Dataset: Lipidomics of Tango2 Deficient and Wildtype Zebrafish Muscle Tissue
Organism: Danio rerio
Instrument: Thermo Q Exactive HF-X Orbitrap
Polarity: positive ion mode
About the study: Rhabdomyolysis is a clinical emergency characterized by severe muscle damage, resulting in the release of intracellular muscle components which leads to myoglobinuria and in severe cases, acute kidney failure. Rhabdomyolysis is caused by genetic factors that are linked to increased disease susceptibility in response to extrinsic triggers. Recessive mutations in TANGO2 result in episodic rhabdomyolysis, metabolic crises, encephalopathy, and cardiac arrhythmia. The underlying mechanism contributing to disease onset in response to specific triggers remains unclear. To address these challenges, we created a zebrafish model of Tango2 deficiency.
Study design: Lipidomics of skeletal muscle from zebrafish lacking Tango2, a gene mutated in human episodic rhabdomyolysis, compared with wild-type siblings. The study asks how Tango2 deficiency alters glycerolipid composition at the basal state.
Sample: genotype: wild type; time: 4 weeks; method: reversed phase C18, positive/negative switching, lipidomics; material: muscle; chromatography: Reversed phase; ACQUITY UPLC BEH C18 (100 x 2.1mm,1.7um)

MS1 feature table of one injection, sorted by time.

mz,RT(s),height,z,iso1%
1572.237,712,2.0e7,-,-
780.644,712,1.2e7,-,-
1574.237,712,1.1e7,-,-
563.560,712,8.2e6,-,-
1133.805,712,5.5e6,-,-
638.609,713,5.7e7,1,46
818.674,713,5.6e7,1,52
688.588,713,3.5e7,-,-
887.569,713,2.5e7,-,-
943.742,713,1.4e7,-,-
668.619,713,1.2e7,-,-
956.736,713,1.0e7,1,71
615.535,713,7.4e6,-,-
650.574,713,7.0e6,-,-
1115.794,713,5.0e6,-,-
627.535,715,7.1e7,1,47
361.274,715,6.4e7,1,22
794.687,715,6.1e7,1,55
671.562,715,3.9e7,1,44
970.725,715,3.4e7,1,61
287.237,715,2.7e7,1,18
683.501,715,2.1e7,-,-
359.258,715,2.1e7,-,-
269.227,715,2.0e7,-,-
632.635,715,2.0e7,1,51
595.473,715,1.4e7,1,43
666.639,715,1.4e7,-,-
968.710,715,1.3e7,1,67
824.689,715,1.1e7,-,-
633.545,715,1.1e7,1,50
693.544,715,1.0e7,-,-
910.691,715,8.5e6,-,-
701.619,715,6.5e6,-,-
878.663,716,6.3e7,1,56
908.735,716,5.1e7,1,62
619.566,716,4.1e7,1,41
663.454,716,1.5e7,1,49
613.484,716,1.4e7,-,-
801.616,716,1.3e7,-,-
1265.848,716,1.2e7,-,-
592.567,716,1.1e7,-,-
856.707,716,7.6e6,-,-
979.761,716,7.2e6,1,62
862.669,716,6.8e6,1,87
935.739,716,5.7e6,-,-
615.498,716,5.6e6,-,-
905.728,716,5.1e6,-,-
930.776,716,5.0e6,-,-
643.528,717,7.5e7,1,40
586.541,717,2.7e7,1,42
591.497,717,2.5e7,1,38
621.546,717,2.2e7,1,46
874.632,717,2.0e7,1,58
633.486,717,1.8e7,1,45
595.530,717,1.5e7,-,-
884.675,717,1.2e7,1,44
265.253,717,9.4e6,-,-
601.542,717,9.0e6,-,-
644.563,717,8.9e6,-,-
963.767,717,8.5e6,1,62
945.759,717,8.4e6,1,62
642.604,717,7.5e6,-,-
961.753,717,5.8e6,1,59
924.730,717,5.7e6,-,-
938.754,717,4.9e6,-,-
334.128,717,4.9e6,-,-
893.683,718,7.4e7,-,-
387.290,718,7.1e7,1,24
704.559,718,7.1e7,1,41
589.556,718,6.6e7,1,40
880.676,718,4.4e7,1,49
392.292,718,4.1e7,1,19
1460.143,718,4.0e7,1,85
837.687,718,2.7e7,1,50
782.569,718,2.5e7,-,-
294.316,718,1.9e7,-,-
932.738,718,1.8e7,1,57
752.558,718,1.8e7,1,41
780.554,718,1.6e7,-,-
776.613,718,1.6e7,1,45
883.724,718,1.5e7,-,-
659.501,718,1.3e7,1,39
640.625,718,1.0e7,-,-
311.258,718,8.6e6,-,-
563.539,718,8.5e6,-,-
649.518,718,8.5e6,-,-
953.746,718,6.6e6,-,-
622.614,718,6.4e6,-,-
593.457,718,6.4e6,-,-
761.625,718,5.9e6,-,-
773.591,718,5.3e6,-,-
804.552,718,4.3e6,-,-
308.295,718,4.3e6,-,-
920.746,718,4.1e6,-,-
994.726,719,9.1e7,1,69
819.695,719,7.6e7,1,53
875.713,719,3.7e7,-,-
1546.218,719,1.5e7,1,87
752.640,719,1.4e7,-,-
365.305,719,1.2e7,-,-
982.749,719,1.0e7,1,63
700.590,719,9.7e6,-,-
1572.234,719,8.7e6,1,116
355.321,719,6.4e6,-,-
587.468,719,4.2e6,-,-
832.645,721,6.8e7,1,63
826.670,721,4.0e7,1,56
696.650,721,3.8e7,1,47
864.646,721,2.7e7,1,48
858.705,721,2.3e7,1,55
678.640,721,2.2e7,1,48
626.609,721,2.2e7,1,53
756.591,721,2.1e7,1,57
848.616,721,2.1e7,1,62
630.554,721,1.5e7,-,-
882.661,721,1.5e7,1,64
801.688,721,1.5e7,-,-
677.572,721,1.4e7,1,47
608.597,721,1.2e7,-,-
926.740,721,1.2e7,-,-
567.441,721,1.1e7,-,-
707.599,721,9.5e6,-,-
854.664,722,9.6e7,1,57
1632.289,722,4.6e7,1,102
838.631,722,4.6e7,1,54
812.616,722,3.6e7,-,-
1658.304,722,3.4e7,1,92
762.638,722,3.0e7,1,44
954.725,722,2.3e7,1,62
972.734,722,1.7e7,1,70
367.321,722,9.5e6,-,-
1576.230,722,5.9e6,-,-
919.740,722,4.9e6,-,-
337.274,723,5.3e7,1,21
930.694,723,4.3e7,1,63
1606.272,723,3.8e7,1,101
850.666,723,1.8e7,1,56
1836.394,723,1.5e7,1,113
1042.724,723,1.4e7,-,-
1581.263,723,1.1e7,-,-
1710.339,723,5.0e6,-,-
1636.321,723,4.3e6,-,-
832.689,725,7.2e7,1,57
652.624,725,7.0e7,1,44
1629.326,725,6.7e7,1,111
1603.315,725,3.8e7,1,113
1684.322,725,2.4e7,1,90
1833.423,725,1.9e7,1,111
296.295,725,4.9e6,-,-
871.574,726,6.6e7,1,59
1681.359,726,4.4e7,1,111
775.670,726,4.1e7,1,53
795.675,726,4.0e7,1,59
967.880,726,2.6e7,1,65
646.614,726,2.3e7,1,53
928.708,726,2.0e7,1,68
848.661,726,1.0e7,-,-
669.628,726,6.4e6,-,-
947.912,726,6.4e6,-,-
1736.352,726,6.2e6,1,115
782.608,727,2.5e7,1,54
1655.344,727,2.4e7,1,105
946.717,727,1.8e7,-,-
851.637,727,1.7e7,1,63
1707.374,727,9.8e6,1,97
701.615,727,9.5e6,1,49
218.820,727,9.4e6,-,-
602.588,728,9.0e7,1,40
1600.349,728,6.3e7,1,104
653.551,728,2.9e7,1,48
688.588,728,2.9e7,1,40
565.520,728,2.6e7,1,40
671.557,728,2.0e7,1,39
852.685,728,9.6e6,1,71
666.601,728,7.4e6,-,-
584.577,728,6.9e6,-,-
1574.335,729,5.9e7,1,97
620.598,729,5.0e7,1,45
800.662,729,3.4e7,1,49
769.659,729,3.2e7,1,53
327.290,729,2.4e7,1,20
670.579,729,1.8e7,-,-
750.577,729,9.9e6,1,62
590.588,729,8.4e6,-,-
850.631,729,6.7e6,-,-
806.608,729,6.7e6,-,-
809.652,731,8.0e7,-,-
822.643,731,3.5e7,1,42
718.575,731,3.0e7,1,47
825.624,731,1.6e7,-,-
236.237,731,1.1e7,-,-
654.636,731,8.8e6,-,-
879.706,731,6.1e6,-,-
734.605,731,5.0e6,-,-
264.269,732,5.5e7,1,18
593.457,732,4.0e7,1,42
629.551,732,3.2e7,1,41
800.617,732,3.0e7,1,50
841.636,732,2.8e7,-,-
389.305,732,2.3e7,1,27
